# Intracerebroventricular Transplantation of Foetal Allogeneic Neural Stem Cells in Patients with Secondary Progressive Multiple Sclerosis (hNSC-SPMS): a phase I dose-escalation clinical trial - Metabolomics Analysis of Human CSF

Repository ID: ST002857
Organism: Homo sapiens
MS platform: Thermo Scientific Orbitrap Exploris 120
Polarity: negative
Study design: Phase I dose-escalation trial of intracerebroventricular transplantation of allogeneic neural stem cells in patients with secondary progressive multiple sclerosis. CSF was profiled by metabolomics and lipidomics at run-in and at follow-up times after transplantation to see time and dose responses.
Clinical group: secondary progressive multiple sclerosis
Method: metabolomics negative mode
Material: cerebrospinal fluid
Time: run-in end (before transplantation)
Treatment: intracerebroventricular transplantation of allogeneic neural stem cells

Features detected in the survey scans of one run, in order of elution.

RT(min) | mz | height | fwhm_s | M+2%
2.86 | 431.033 | 3.4e5 | 4 | -
2.86 | 572.515 | 3.3e5 | 1 | -
2.86 | 337.205 | 3.3e5 | 2 | -
2.86 | 285.065 | 3.1e5 | 1 | -
2.86 | 136.892 | 3.0e5 | 3 | -
2.86 | 561.054 | 2.7e5 | 3 | -
2.86 | 236.096 | 2.5e5 | 3 | -
2.86 | 242.038 | 2.4e5 | 2 | -
2.86 | 419.151 | 2.2e5 | 4 | -
2.86 | 285.083 | 1.9e5 | 2 | -
2.86 | 151.006 | 1.7e5 | 2 | -
2.86 | 301.023 | 4.3e5 | 2 | -
2.86 | 119.947 | 4.1e5 | 2 | -
2.86 | 92.928 | 2.6e5 | 2 | -
2.86 | 135.971 | 2.4e5 | 7 | -
2.87 | 123.902 | 5.5e5 | 4 | -
2.87 | 571.513 | 4.9e5 | 2 | -
2.87 | 277.051 | 3.5e5 | 3 | -
2.87 | 584.079 | 3.0e5 | 2 | -
2.87 | 99.926 | 2.4e5 | 5 | -
2.87 | 112.955 | 2.4e5 | 3 | -
2.87 | 146.966 | 1.8e5 | 2 | -
2.87 | 703.341 | 5.6e5 | 2 | -
2.87 | 550.127 | 4.2e5 | 1 | -
2.87 | 326.188 | 2.5e5 | 6 | -
2.87 | 527.253 | 1.7e5 | 3 | -
2.87 | 671.154 | 8.7e5 | 1 | -
2.87 | 611.133 | 5.8e5 | 1 | -
2.87 | 929.132 | 5.1e5 | 2 | 102
2.87 | 431.087 | 3.1e5 | 1 | -
2.87 | 441.263 | 2.6e5 | 1 | -
2.87 | 723.108 | 2.0e5 | 2 | -
2.87 | 180.034 | 1.7e5 | 4 | -
2.88 | 551.148 | 4.2e5 | 2 | -
2.88 | 221.121 | 3.3e5 | 1 | -
2.88 | 444.244 | 3.1e5 | 1 | -
2.88 | 733.064 | 2.5e5 | 1 | -
2.88 | 588.341 | 2.2e5 | 2 | -
2.88 | 115.004 | 1.6e5 | 1 | -
2.89 | 136.863 | 3.8e5 | 1 | -
2.89 | 611.329 | 2.0e5 | 4 | -
2.90 | 896.155 | 5.2e5 | 4 | -
2.90 | 804.106 | 3.7e5 | 6 | -
2.90 | 805.104 | 3.5e5 | 6 | -
2.90 | 583.494 | 2.6e5 | 2 | -
2.90 | 450.261 | 2.1e5 | 2 | -
2.90 | 93.020 | 1.4e5 | 3 | -
2.90 | 612.386 | 1.2e5 | 4 | -
2.90 | 198.932 | 9.8e4 | 4 | -
2.90 | 617.482 | 3.7e5 | 2 | -
2.90 | 702.597 | 2.1e5 | 4 | -
2.91 | 627.520 | 7.4e5 | 1 | -
2.91 | 171.103 | 1.8e5 | 2 | -
2.91 | 477.075 | 1.3e5 | 1 | -
2.91 | 487.400 | 7.9e4 | 3 | -
2.91 | 473.385 | 1.1e6 | 2 | -
2.91 | 533.352 | 8.8e5 | 3 | -
2.91 | 283.264 | 8.4e5 | 3 | -
2.91 | 701.521 | 7.8e5 | 2 | -
2.91 | 407.266 | 6.0e5 | 3 | -
2.91 | 297.153 | 5.5e5 | 15 | -
2.91 | 253.217 | 5.0e5 | 3 | -
2.91 | 585.510 | 4.9e5 | 2 | -
2.91 | 519.391 | 4.1e5 | 2 | -
2.91 | 803.662 | 3.6e5 | 2 | -
2.91 | 701.503 | 2.9e5 | 1 | -
2.91 | 618.485 | 2.5e5 | 2 | -
2.91 | 845.618 | 2.5e5 | 2 | -
2.91 | 846.622 | 2.3e5 | 2 | -
2.91 | 227.202 | 2.3e5 | 3 | -
2.91 | 129.056 | 2.1e5 | 4 | -
2.91 | 449.294 | 1.7e5 | 5 | -
2.91 | 806.105 | 1.6e5 | 2 | -
2.91 | 551.362 | 1.4e5 | 3 | -
2.91 | 115.040 | 1.3e5 | 3 | -
2.91 | 785.670 | 1.3e5 | 2 | -
2.91 | 281.249 | 1.2e5 | 3 | -
2.91 | 701.539 | 1.1e5 | 2 | -
2.91 | 171.139 | 1.0e5 | 3 | -
2.91 | 353.201 | 9.1e4 | 4 | -
2.91 | 165.056 | 7.2e4 | 2 | -
2.91 | 150.009 | 6.3e4 | 7 | -
2.91 | 279.233 | 1.4e6 | 1 | -
2.91 | 325.184 | 9.3e5 | 29 | -
2.91 | 449.258 | 6.2e5 | 2 | -
2.91 | 167.038 | 5.6e5 | 4 | -
2.91 | 803.106 | 4.8e5 | 10 | -
2.91 | 613.541 | 4.6e5 | 2 | -
2.91 | 701.594 | 4.5e5 | 3 | -
2.91 | 609.510 | 4.1e5 | 2 | -
2.91 | 593.373 | 3.7e5 | 3 | -
2.91 | 465.308 | 3.3e5 | 2 | -
2.91 | 537.078 | 3.3e5 | 1 | -
2.91 | 431.033 | 2.9e5 | 3 | -
2.91 | 897.153 | 2.8e5 | 3 | -
2.91 | 156.912 | 2.4e5 | 2 | -
2.91 | 103.040 | 2.1e5 | 4 | -
2.91 | 149.061 | 2.0e5 | 3 | -
2.91 | 557.479 | 1.9e5 | 2 | -
2.91 | 82.954 | 1.6e5 | 21 | -
2.91 | 128.035 | 1.4e5 | 3 | -
2.91 | 121.029 | 1.4e5 | 4 | -
2.91 | 418.344 | 1.2e5 | 4 | -
2.91 | 226.025 | 1.2e5 | 2 | -
2.91 | 225.008 | 1.1e5 | 2 | -
2.91 | 597.510 | 1.1e5 | 2 | -
2.91 | 112.999 | 1.1e5 | 4 | -
2.91 | 875.144 | 9.4e4 | 2 | -
2.91 | 329.288 | 8.8e4 | 8 | -
2.92 | 136.863 | 4.2e5 | 1 | -
2.92 | 611.384 | 3.5e5 | 5 | -
2.92 | 613.076 | 3.0e5 | 2 | -
2.92 | 614.076 | 2.0e5 | 2 | -
2.92 | 569.329 | 1.3e5 | 2 | -
2.92 | 467.214 | 1.0e5 | 2 | -
2.92 | 443.242 | 1.4e6 | 2 | -
2.92 | 748.147 | 9.7e5 | 1 | 36
2.92 | 371.066 | 9.1e5 | 2 | 16
2.92 | 524.112 | 5.5e5 | 4 | -
2.92 | 314.083 | 5.5e5 | 3 | -
2.92 | 587.339 | 5.5e5 | 3 | -
2.92 | 867.187 | 3.6e5 | 2 | -
2.92 | 323.220 | 3.3e5 | 1 | -
2.92 | 501.086 | 2.7e5 | 3 | -
2.92 | 954.123 | 2.3e5 | 5 | -
2.92 | 958.150 | 2.2e5 | 1 | -
2.92 | 391.262 | 2.0e5 | 2 | -
2.92 | 956.151 | 1.8e5 | 2 | -
2.92 | 614.358 | 1.6e5 | 3 | -
2.92 | 340.203 | 1.5e5 | 1 | -
2.92 | 678.552 | 1.5e5 | 2 | -
2.92 | 312.099 | 1.2e5 | 3 | -
2.92 | 663.105 | 9.3e4 | 2 | -
2.92 | 647.110 | 9.2e4 | 2 | -
2.92 | 190.885 | 7.2e4 | 6 | -
2.93 | 134.865 | 8.1e5 | 20 | -
2.93 | 929.133 | 5.2e5 | 3 | 100
2.93 | 136.863 | 4.2e5 | 19 | -
2.93 | 589.336 | 2.2e5 | 4 | -
2.93 | 715.610 | 1.7e5 | 1 | -
2.93 | 470.261 | 1.7e5 | 4 | -
2.93 | 441.263 | 1.6e5 | 5 | -
2.93 | 419.152 | 1.5e5 | 6 | -
2.93 | 101.024 | 1.4e5 | 5 | -
2.93 | 653.459 | 1.4e5 | 2 | -
2.93 | 881.083 | 1.1e5 | 1 | -
2.93 | 337.205 | 1.0e5 | 1 | -
2.93 | 504.122 | 9.9e4 | 2 | -
2.93 | 798.127 | 8.2e4 | 1 | -
2.93 | 361.259 | 7.2e4 | 2 | -
2.93 | 574.109 | 4.1e5 | 5 | -
2.93 | 275.054 | 3.9e5 | 6 | -
2.93 | 116.972 | 2.9e5 | 7 | -
2.93 | 161.046 | 1.9e5 | 6 | -
2.93 | 277.051 | 1.8e5 | 6 | -
2.93 | 679.547 | 1.8e5 | 2 | -
2.93 | 254.961 | 7.8e4 | 1 | -
2.94 | 500.090 | 4.3e5 | 5 | -
2.94 | 417.341 | 3.9e5 | 7 | -
2.94 | 423.074 | 2.3e5 | 7 | -
2.94 | 277.184 | 1.1e5 | 5 | -
2.94 | 194.906 | 1.1e5 | 12 | -
2.94 | 477.075 | 1.1e5 | 1 | -
2.94 | 747.136 | 8.1e4 | 2 | -
2.94 | 527.253 | 7.9e4 | 2 | -
2.94 | 523.062 | 7.9e4 | 1 | -
2.94 | 418.326 | 7.1e4 | 4 | -
2.94 | 537.383 | 6.6e4 | 6 | -
2.95 | 685.115 | 8.3e5 | 4 | 40
2.95 | 155.002 | 5.5e5 | 8 | -
2.95 | 811.142 | 5.1e5 | 3 | 89
2.95 | 595.102 | 3.5e5 | 1 | 32
2.95 | 732.067 | 2.9e5 | 2 | 33
2.95 | 838.161 | 2.3e5 | 2 | 58
2.95 | 955.121 | 1.5e5 | 8 | -
2.95 | 299.081 | 1.3e5 | 7 | -
2.95 | 723.108 | 8.5e4 | 1 | -
2.95 | 585.529 | 7.5e4 | 2 | -
2.95 | 343.171 | 7.2e4 | 6 | -
2.95 | 215.033 | 7.0e4 | 2 | -
2.95 | 201.957 | 6.5e4 | 7 | -
2.95 | 134.047 | 6.2e4 | 2 | -
2.95 | 857.093 | 4.6e5 | 2 | 109
2.95 | 821.116 | 4.0e5 | 2 | 64
2.95 | 731.067 | 3.8e5 | 2 | -
2.95 | 305.197 | 2.6e5 | 8 | -
2.95 | 655.123 | 1.3e5 | 1 | -
2.95 | 886.111 | 9.5e4 | 2 | -
2.95 | 631.078 | 9.2e4 | 1 | -
2.95 | 110.976 | 9.1e4 | 4 | -
2.96 | 511.108 | 5.3e5 | 1 | 53
2.96 | 535.153 | 3.6e5 | 1 | 41
2.96 | 93.021 | 1.4e5 | 4 | -
2.96 | 475.132 | 1.2e6 | 1 | 22
2.96 | 349.055 | 9.2e4 | 5 | -
2.96 | 645.130 | 8.3e4 | 6 | -
2.96 | 654.144 | 1.2e5 | 5 | -
2.96 | 156.991 | 6.9e4 | 5 | -
2.97 | 751.164 | 1.1e5 | 3 | -
2.97 | 392.317 | 6.7e4 | 6 | -
